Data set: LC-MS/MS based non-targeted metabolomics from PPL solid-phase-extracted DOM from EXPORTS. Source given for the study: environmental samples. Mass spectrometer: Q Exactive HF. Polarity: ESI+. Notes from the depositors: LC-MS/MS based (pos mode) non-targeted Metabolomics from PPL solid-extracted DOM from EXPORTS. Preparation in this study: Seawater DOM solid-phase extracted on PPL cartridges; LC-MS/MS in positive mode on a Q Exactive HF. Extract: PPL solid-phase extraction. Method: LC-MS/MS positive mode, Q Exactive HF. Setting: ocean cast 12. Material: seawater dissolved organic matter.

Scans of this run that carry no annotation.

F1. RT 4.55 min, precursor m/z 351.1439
74.0971/36 83.0498/33 145.1013/35 157.1012/40 159.0801/33 161.0962/35 171.1167/44 173.0963/37 187.1113/44 199.1120/37 203.1064/34 217.0859/35 227.1066/44 231.1007/33 241.1222/57 245.1176/39 259.1328/48 287.1277/70 305.1381/51 315.1225/33 333.1310/40 351.1426/100

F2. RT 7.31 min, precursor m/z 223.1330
81.0706/17 85.0289/100 93.0702/11 95.0863/11 107.0862/14 109.1014/30 119.0857/10 121.1016/23 123.0805/9 125.0601/9 135.0804/12 137.0964/23 139.1123/21 159.1169/10 163.0750/19 163.1119/17 165.0910/26 165.1278/14 177.1274/12 181.1018/10 205.1226/16 223.1297/56

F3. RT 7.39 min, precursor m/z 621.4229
74.0971/100 147.1856/6 183.1630/30 185.1591/7 218.0394/11

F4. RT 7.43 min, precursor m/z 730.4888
74.0971/100 147.1858/9 183.1625/86 185.1600/13 224.2125/5 262.0068/6 303.3062/8 639.3416/6

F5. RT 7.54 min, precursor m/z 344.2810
57.0706/11 74.0970/100 169.1010/7 170.1048/10 183.1168/5 204.1036/4 226.1676/9 298.2243/11

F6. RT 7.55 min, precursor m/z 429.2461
57.0707/11 74.0971/100 429.2462/82

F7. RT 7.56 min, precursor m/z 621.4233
74.0971/100 147.1856/11 183.1625/43 185.1592/10 217.9682/6 217.9930/5 303.3189/4

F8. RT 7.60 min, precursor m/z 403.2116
57.0705/5 74.0970/100 95.0493/4 107.0858/5 133.1011/5 145.1004/4 159.1159/5 183.1619/6 189.1276/5 195.1160/4 217.0807/17 303.3188/5 367.1905/4

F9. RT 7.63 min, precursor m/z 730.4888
74.0971/100 79.0081/5 147.1850/14 175.2050/5 183.1624/83 185.1591/20 218.1639/19 301.8635/4 303.3121/8 429.9182/6 452.2713/6 687.3573/5

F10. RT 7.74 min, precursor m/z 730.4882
74.0970/100 147.1860/8 183.1625/66 185.1582/15 218.0169/15 292.2287/4 401.2928/5

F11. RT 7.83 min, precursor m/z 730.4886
74.0971/100 147.1861/13 183.1623/83 185.1591/16 292.2279/4 303.3221/6

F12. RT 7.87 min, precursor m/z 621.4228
74.0970/100 147.1854/6 183.1622/42 185.1597/11 218.9194/10

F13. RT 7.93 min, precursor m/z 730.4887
74.0970/100 147.1861/16 183.1623/88 185.1596/16 218.1776/10

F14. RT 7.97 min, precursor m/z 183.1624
57.0706/8 72.9378/6 74.0971/100 81.0705/4 113.9641/19 131.9745/8 155.0850/4 159.9450/4 168.0936/5

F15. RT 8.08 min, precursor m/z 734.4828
74.0970/100 147.1860/12 183.1627/37 185.1592/36 220.2483/14 256.9007/4 718.2708/4

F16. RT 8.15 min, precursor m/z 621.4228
74.0970/100 147.1857/10 183.1624/50 185.1592/12 621.4153/7

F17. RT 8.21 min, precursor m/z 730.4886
74.0970/100 147.1859/11 183.1624/89 185.1593/15 218.1992/9 292.2262/5

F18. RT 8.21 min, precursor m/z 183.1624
57.0706/10 71.0863/6 72.9380/8 74.0971/100 95.0861/5 113.9641/19 131.9741/7 155.0852/7 155.9750/5 159.9694/5 168.0932/5

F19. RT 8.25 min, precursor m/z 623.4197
74.0970/100 75.1006/5 147.1857/6 183.1624/24 185.1593/16 623.4212/11

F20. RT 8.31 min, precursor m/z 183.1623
57.0706/10 72.9377/7 74.0970/100 81.0704/4 95.0859/4 113.9640/19 131.9747/7 155.0857/4 159.9694/5 168.0933/6

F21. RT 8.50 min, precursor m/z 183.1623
57.0706/8 72.9377/9 74.0970/100 81.0703/5 95.0858/4 113.9640/17 131.9744/9 155.0857/5 159.9690/4 168.0936/5

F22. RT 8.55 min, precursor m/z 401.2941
74.0970/100 147.1860/4 183.1627/12 216.8261/11

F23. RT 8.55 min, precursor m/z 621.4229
74.0970/100 147.1857/9 183.1624/47 185.1596/12 621.4170/13

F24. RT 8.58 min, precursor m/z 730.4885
74.0970/100 147.1854/12 183.1624/81 185.1596/15

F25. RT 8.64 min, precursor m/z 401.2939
74.0970/100 147.1857/5 183.1627/13 216.8161/11

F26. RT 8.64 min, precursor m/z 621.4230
74.0970/100 147.1855/9 183.1624/44 185.1588/14 621.4142/9

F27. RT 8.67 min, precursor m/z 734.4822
74.0970/100 147.1861/9 183.1624/35 185.1598/39 217.7860/19 303.3083/5 303.3458/4 369.2007/4

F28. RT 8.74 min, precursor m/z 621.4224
74.0970/100 147.1852/10 183.1623/49 185.1598/11 621.4140/4

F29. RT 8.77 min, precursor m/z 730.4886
74.0971/100 147.1859/14 183.1624/95 185.1592/19 292.2266/6

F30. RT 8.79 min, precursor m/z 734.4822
74.0971/100 147.1853/14 183.1624/45 185.1596/45 294.2245/5
